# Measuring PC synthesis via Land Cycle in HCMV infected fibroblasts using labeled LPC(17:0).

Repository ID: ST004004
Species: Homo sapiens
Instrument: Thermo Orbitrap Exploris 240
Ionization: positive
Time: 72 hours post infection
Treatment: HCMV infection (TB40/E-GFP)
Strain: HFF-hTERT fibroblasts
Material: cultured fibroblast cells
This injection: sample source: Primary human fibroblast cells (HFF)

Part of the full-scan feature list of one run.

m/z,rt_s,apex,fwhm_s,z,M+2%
764.519,434,3.7e5,6,-,-
745.601,434,3.3e5,4,-,-
848.537,435,8.9e5,9,-,-
341.109,435,3.5e5,4,-,-
835.525,435,2.9e5,9,-,-
715.546,435,2.6e5,18,-,-
1463.087,435,2.3e5,6,-,-
674.511,436,9.7e5,6,1,-
1251.830,436,9.6e5,4,1,-
710.592,436,7.5e5,3,-,-
841.569,436,5.0e5,8,-,-
853.568,436,4.6e5,8,-,-
1273.811,436,3.7e5,3,-,-
896.620,436,3.0e5,5,-,-
359.204,436,2.7e5,23,-,-
759.221,437,4.4e5,24,-,-
550.519,437,3.9e5,6,-,-
702.543,438,6.8e5,10,1,-
478.316,438,6.3e5,28,-,-
837.541,438,5.7e5,9,-,-
1107.758,438,5.4e5,4,-,-
830.566,438,4.6e5,7,-,-
806.626,438,4.0e5,7,-,-
723.617,438,3.5e5,5,-,-
690.543,438,9.5e5,9,1,-
1510.165,438,4.9e5,10,-,-
1476.098,438,4.5e5,6,1,-
572.488,438,3.1e5,6,-,-
805.551,439,8.9e5,3,-,-
585.483,439,8.8e5,5,-,-
795.589,439,7.4e5,15,-,-
692.558,439,6.9e5,13,-,-
693.561,439,5.5e5,12,-,-
1504.126,439,5.1e5,5,-,-
728.558,439,4.9e5,11,-,-
826.557,439,3.7e5,10,-,-
1525.100,439,3.6e5,6,-,-
771.067,439,3.1e5,9,-,-
1517.131,439,2.6e5,8,-,-
640.551,440,8.5e5,6,-,-
774.501,440,5.8e5,7,-,-
589.519,440,5.6e5,6,-,-
793.555,440,4.4e5,9,-,-
228.966,440,2.5e5,12,-,-
1498.167,441,8.6e5,9,-,-
789.555,441,7.4e5,8,-,-
1493.133,441,6.5e5,9,1,-
541.446,441,5.8e5,6,-,-
685.203,441,5.6e5,13,-,-
798.501,441,5.0e5,5,-,-
853.527,441,4.6e5,7,-,-
842.570,441,4.3e5,12,-,-
1481.131,441,4.3e5,11,-,-
740.558,441,3.5e5,7,-,-
1505.131,442,7.8e5,5,-,-
679.598,442,6.5e5,6,-,-
1513.102,442,5.4e5,4,-,-
762.580,442,3.7e5,12,-,-
395.226,442,3.5e5,6,-,-
1502.193,442,3.4e5,6,-,-
483.272,442,2.0e5,7,-,-
613.518,442,6.1e5,5,-,-
1500.098,442,5.9e5,7,1,-
502.293,442,3.2e5,8,-,-
1497.159,443,8.8e5,12,-,-
782.554,443,8.7e5,8,-,-
758.509,443,8.6e5,4,-,-
418.259,443,6.0e5,28,-,-
1499.168,443,3.6e5,8,-,-
790.605,443,3.5e5,8,-,-
665.636,444,9.6e5,3,-,-
847.597,444,7.3e5,8,-,-
1132.770,444,7.1e5,4,1,-
436.269,445,8.5e5,17,-,-
1469.927,445,7.5e5,3,-,-
1497.107,445,6.3e5,7,-,-
768.490,445,5.9e5,6,-,-
828.574,445,5.9e5,14,1,-
493.408,445,4.9e5,5,-,-
764.519,445,4.5e5,4,-,-
862.553,445,4.3e5,8,-,-
840.573,445,3.6e5,3,-,-
872.636,446,5.6e5,3,-,-
1443.063,446,7.3e5,4,-,-
722.526,446,6.9e5,4,-,-
730.619,446,6.9e5,4,-,-
1496.149,446,6.5e5,6,-,-
1490.112,446,6.4e5,4,1,-
1492.071,446,4.6e5,4,-,-
819.657,446,4.5e5,4,-,-
707.490,446,3.8e5,5,-,-
1504.070,446,3.1e5,5,-,-
1436.068,447,9.5e5,4,-,-
1441.099,447,9.4e5,5,-,-
582.550,447,9.0e5,6,-,-
816.574,447,8.1e5,9,1,-
802.535,447,7.2e5,4,-,-
722.562,447,6.7e5,7,-,-
1518.144,447,6.4e5,8,1,-
1469.131,447,6.2e5,3,-,-
1464.093,447,6.2e5,7,1,-
810.540,447,5.8e5,9,-,-
1503.114,447,4.2e5,10,-,-
790.573,448,8.9e5,12,-,-
705.561,448,7.6e5,13,-,-
839.630,448,7.2e5,6,-,-
1458.049,448,4.9e5,3,-,-
1496.104,448,4.8e5,6,-,-
1478.115,449,7.7e5,6,1,-
1483.147,450,9.5e5,7,1,57
755.602,450,9.2e5,9,1,-
783.637,450,7.5e5,10,-,-
1550.196,450,7.3e5,6,-,-
1287.828,450,6.8e5,3,-,-
1566.224,450,9.7e5,5,-,-
720.580,450,9.1e5,13,-,-
1515.153,450,8.2e5,5,-,-
1554.222,450,5.9e5,4,-,-
1508.152,450,5.2e5,17,-,-
531.445,450,4.6e5,14,-,-
820.642,451,8.1e5,7,-,-
1517.161,452,7.8e5,3,-,-
1528.121,452,6.0e5,9,-,-
1510.122,452,5.0e5,4,1,-
691.546,452,3.8e5,6,-,-
1549.189,453,7.6e5,12,-,-
1516.207,453,7.6e5,6,-,-
1164.869,453,7.3e5,6,-,-
1156.897,453,5.9e5,6,-,-
1558.166,453,8.7e5,4,1,62
1544.151,453,7.6e5,6,-,-
1540.204,453,7.4e5,7,-,-
849.613,453,3.2e5,7,-,-
1531.146,454,8.3e5,9,-,-
228.966,454,4.3e5,7,-,-
1527.152,455,8.8e5,9,-,-
777.546,455,6.5e5,7,-,-
805.576,455,6.1e5,11,-,-
1549.136,455,5.6e5,8,-,-
812.540,455,4.5e5,9,-,-
628.550,455,3.8e5,7,-,-
1546.174,456,9.2e5,12,1,-
819.608,456,6.4e5,10,-,-
1564.209,456,5.6e5,6,-,-
1555.145,457,8.9e5,9,1,80
1557.243,457,5.7e5,6,-,-
624.109,457,5.2e5,16,-,-
370.303,457,3.3e5,7,-,-
1499.123,458,7.2e5,6,-,-
516.513,458,6.4e5,5,-,-
1526.137,458,5.1e5,5,-,-
1523.175,460,9.9e5,5,1,-
1470.088,460,9.1e5,6,1,94
1536.180,460,6.7e5,17,-,-
1495.091,460,6.5e5,4,-,-
781.592,460,3.9e5,3,-,-
843.592,460,2.9e5,5,-,-
1491.111,461,8.7e5,4,1,-
1279.861,461,5.9e5,3,-,-
1325.867,461,4.7e5,3,-,-
1573.195,461,4.5e5,8,-,-
1514.192,461,4.4e5,5,-,-
484.269,461,4.1e5,8,-,-
762.529,461,3.7e5,4,-,-
771.636,461,9.2e5,8,-,-
209.117,461,7.9e5,21,-,-
1458.090,461,4.7e5,3,-,-
1542.140,461,4.3e5,8,-,-
531.445,461,4.0e5,6,-,-
770.508,462,3.8e5,6,-,-
624.640,463,3.7e5,4,-,-
338.342,464,5.8e5,9,-,-
1577.222,465,9.5e5,6,-,-
1476.136,465,8.6e5,5,1,-
756.634,465,7.5e5,5,-,-
1505.163,465,7.2e5,8,-,-
1512.181,465,7.1e5,5,1,-
1538.194,465,6.2e5,6,-,-
1575.204,465,5.4e5,8,-,-
561.524,465,4.5e5,3,-,-
1535.178,465,8.7e5,6,-,-
1562.197,465,6.2e5,6,-,-
502.410,465,5.1e5,9,-,-
1583.258,465,3.8e5,5,-,-
720.608,465,3.4e5,9,-,-
870.603,466,8.3e5,13,-,-
824.672,466,7.5e5,4,-,-
1572.186,466,6.8e5,6,-,-
1570.167,466,2.9e5,9,-,-
823.668,467,4.9e5,15,-,-
466.259,467,2.7e5,35,-,-
820.621,468,9.9e5,6,-,-
886.590,468,9.0e5,10,-,-
786.091,468,6.1e5,7,-,-
536.540,468,7.6e5,4,-,-
842.589,468,7.3e5,14,-,-
806.567,468,5.7e5,9,-,-
797.083,469,9.1e5,5,-,-
754.573,469,3.6e5,4,-,-
798.540,470,9.6e5,6,1,-
881.559,470,5.8e5,6,-,-
804.574,470,3.7e5,12,-,-
751.544,471,6.7e5,7,-,-
600.519,471,4.4e5,9,-,-
1365.053,471,3.4e5,3,-,-
680.479,471,2.6e5,12,-,-
1159.928,472,9.8e5,3,-,-
613.515,472,9.0e5,4,-,-
722.596,472,3.5e5,10,-,-
777.546,472,3.0e5,13,-,-
690.542,472,3.1e5,6,-,-
588.532,473,8.2e5,4,-,-
823.601,473,8.0e5,13,-,-
1136.802,473,5.8e5,3,-,-
814.531,473,3.8e5,4,-,-
1547.176,473,3.5e5,5,-,-
1499.124,473,3.4e5,5,-,-
1551.203,473,3.1e5,4,-,-
847.688,473,2.7e5,6,-,-
1144.768,474,8.3e5,5,1,-
784.611,474,5.7e5,10,-,-
1538.112,474,5.6e5,3,-,-
692.558,474,4.1e5,5,-,-
1525.193,474,3.8e5,6,1,-
730.537,474,2.0e5,14,-,-
1498.120,474,2.0e5,4,-,-
790.531,475,8.0e5,6,1,-
209.117,475,6.5e5,133,-,-
809.668,475,5.2e5,5,-,-
609.592,475,4.9e5,3,-,-
1521.165,475,4.7e5,5,-,-
1492.131,475,4.0e5,4,1,-
1516.129,475,3.9e5,4,-,-
718.593,475,3.8e5,6,-,-
596.525,475,2.9e5,11,-,-
808.667,476,5.8e5,4,-,-
790.573,476,4.4e5,4,-,-
380.352,476,3.2e5,4,-,-
994.715,476,9.7e5,4,1,-
1170.783,476,8.7e5,3,1,32
784.523,476,5.2e5,6,1,-
763.728,476,5.0e5,4,-,-
523.472,476,4.6e5,6,-,-
881.559,476,3.0e5,6,-,-
844.605,476,2.9e5,15,-,-
235.169,476,2.0e5,5,-,-
808.621,477,8.4e5,15,1,-
523.519,477,5.4e5,3,-,-
818.565,477,4.9e5,6,1,-
749.614,477,4.6e5,12,-,-
760.220,477,2.0e5,5,-,-
419.262,477,1.5e5,14,-,-
770.650,478,8.3e5,3,1,-
800.555,478,5.9e5,6,1,-
862.631,478,2.6e5,9,-,-
855.584,478,2.3e5,11,-,-
644.573,479,2.0e5,6,-,-
845.668,479,1.4e5,16,-,-
760.522,480,4.9e5,5,-,-
736.576,480,2.0e5,9,-,-
828.575,480,1.4e5,8,-,-
788.556,480,8.3e5,2,-,-
520.363,480,3.2e5,16,-,-
828.691,480,2.4e5,4,-,-
819.607,480,1.7e5,5,-,-
794.566,481,7.1e5,11,-,-
797.669,481,5.7e5,5,-,-
850.630,481,4.4e5,10,-,-
778.654,481,3.8e5,3,-,-
850.554,481,2.2e5,13,-,-
611.184,481,2.1e5,48,-,-
803.556,481,1.4e5,6,-,-
843.662,482,7.1e5,14,-,-
855.662,482,4.7e5,10,1,-
634.540,482,4.3e5,6,-,-
828.548,482,3.7e5,7,-,-
798.626,482,3.6e5,14,-,-
775.659,482,3.4e5,10,-,-
832.605,482,2.6e5,11,1,-
704.578,482,2.3e5,16,-,-
617.513,482,2.2e5,6,-,-
718.634,482,2.1e5,5,-,-
756.552,482,2.0e5,5,-,-
479.392,482,1.5e5,6,-,-
584.525,483,5.6e5,6,1,-
669.686,483,3.8e5,4,-,-
549.488,483,3.6e5,8,-,-
550.555,483,3.2e5,4,-,-
804.589,483,2.3e5,9,-,-
464.264,483,1.8e5,6,-,-
594.562,483,1.7e5,4,-,-
873.587,483,1.4e5,12,-,-
590.548,484,6.9e5,4,1,-
668.618,484,3.7e5,7,-,-
589.480,484,3.5e5,7,1,-
868.555,484,2.3e5,15,-,-
851.633,484,2.0e5,10,-,-
803.589,484,1.8e5,5,-,-
414.269,484,1.5e5,8,-,-
836.540,484,1.2e5,6,-,-
878.584,484,8.7e5,12,1,-
766.654,484,3.7e5,3,-,-
812.541,484,3.0e5,17,-,-
813.113,484,2.6e5,7,-,-
946.572,484,1.9e5,13,-,-
811.099,484,1.8e5,9,-,-
883.615,485,5.7e5,8,1,-
826.571,485,3.7e5,14,1,-
792.565,485,1.7e5,11,-,-
960.733,486,5.2e5,2,-,-
844.665,486,4.4e5,18,-,-
895.574,486,4.3e5,10,1,-
726.542,486,2.7e5,7,-,-
831.603,486,2.0e5,10,-,-
765.560,486,1.8e5,3,-,-
669.622,486,1.7e5,5,-,-
520.436,486,1.2e5,6,-,-
743.577,487,5.9e5,13,-,-
1202.791,487,2.9e5,4,-,-
704.558,487,2.6e5,14,-,-
339.345,487,1.3e5,58,-,-
580.566,488,5.5e5,3,-,-
602.548,488,3.1e5,4,-,-
706.574,488,2.8e5,7,-,-
235.169,488,2.6e5,39,-,-
804.548,488,2.1e5,4,-,-
869.559,488,1.9e5,16,1,-
1162.818,488,4.7e5,4,1,-
986.749,488,2.5e5,3,-,-
419.316,488,1.7e5,6,-,-
718.593,488,1.5e5,14,-,-
823.656,488,1.4e5,9,-,-
581.561,489,5.1e5,3,-,-
682.681,489,3.5e5,4,-,-
1184.800,489,3.5e5,4,-,-
615.572,489,1.6e5,10,-,-
761.218,489,1.5e5,21,2,-
762.558,490,9.4e5,6,1,-
610.540,490,8.9e5,9,-,-
918.708,490,3.0e5,5,-,-
616.499,490,2.9e5,8,-,-
695.637,490,2.9e5,9,-,-
832.239,490,2.7e5,19,-,-
798.681,490,2.5e5,6,-,-
781.574,490,2.4e5,7,-,-
900.606,490,1.6e5,11,-,-
531.462,490,1.1e5,9,-,-
821.650,491,9.3e5,14,1,-
836.613,491,8.8e5,15,-,-
766.654,491,7.6e5,4,1,-
593.598,491,5.9e5,5,1,-
808.653,491,4.8e5,4,-,-
577.480,491,4.0e5,6,-,-
572.524,491,3.5e5,4,-,-
802.571,491,3.2e5,12,-,-
694.495,491,3.0e5,5,-,-
778.589,491,2.7e5,4,-,-
656.618,491,2.4e5,4,-,-
736.506,491,2.3e5,4,-,-
822.621,491,2.0e5,4,-,-
842.650,491,1.9e5,21,-,-
846.620,491,1.6e5,18,-,-
1061.623,491,1.6e5,3,-,-
638.571,491,1.4e5,5,-,-
652.671,492,7.2e5,3,1,-
537.487,492,4.6e5,4,-,-
604.602,492,3.7e5,3,-,-
885.785,492,3.7e5,4,-,-
562.410,492,2.8e5,22,-,-
837.683,492,2.6e5,10,-,-
694.718,492,1.5e5,3,-,-
822.670,492,1.4e5,6,-,-
741.562,492,1.4e5,5,-,-
780.590,493,7.5e5,15,1,-
615.495,493,7.4e5,9,-,-
575.503,493,4.8e5,9,1,-
774.538,493,3.9e5,6,-,-
611.544,493,3.7e5,8,-,-
803.574,493,2.8e5,7,1,-
564.431,493,2.8e5,24,-,-
771.637,493,1.5e5,4,-,-
782.652,494,7.1e5,10,1,-
624.236,494,6.6e5,5,1,24
694.634,494,5.7e5,8,-,-
842.563,494,3.5e5,3,1,-
864.646,494,2.5e5,18,1,-
763.629,494,2.4e5,16,-,-
849.616,494,1.1e5,5,-,-
521.366,494,9.3e4,6,-,-
630.618,495,4.7e5,3,1,-
767.620,495,3.6e5,21,-,-
848.636,495,3.5e5,4,1,-
876.669,495,3.3e5,5,1,-
1138.818,495,3.1e5,3,1,-
858.659,495,2.5e5,3,1,-
897.785,495,2.3e5,4,-,-
847.664,495,1.6e5,14,-,-
854.687,495,1.6e5,3,-,-
572.488,495,1.4e5,15,-,-
889.636,495,1.2e5,8,-,-
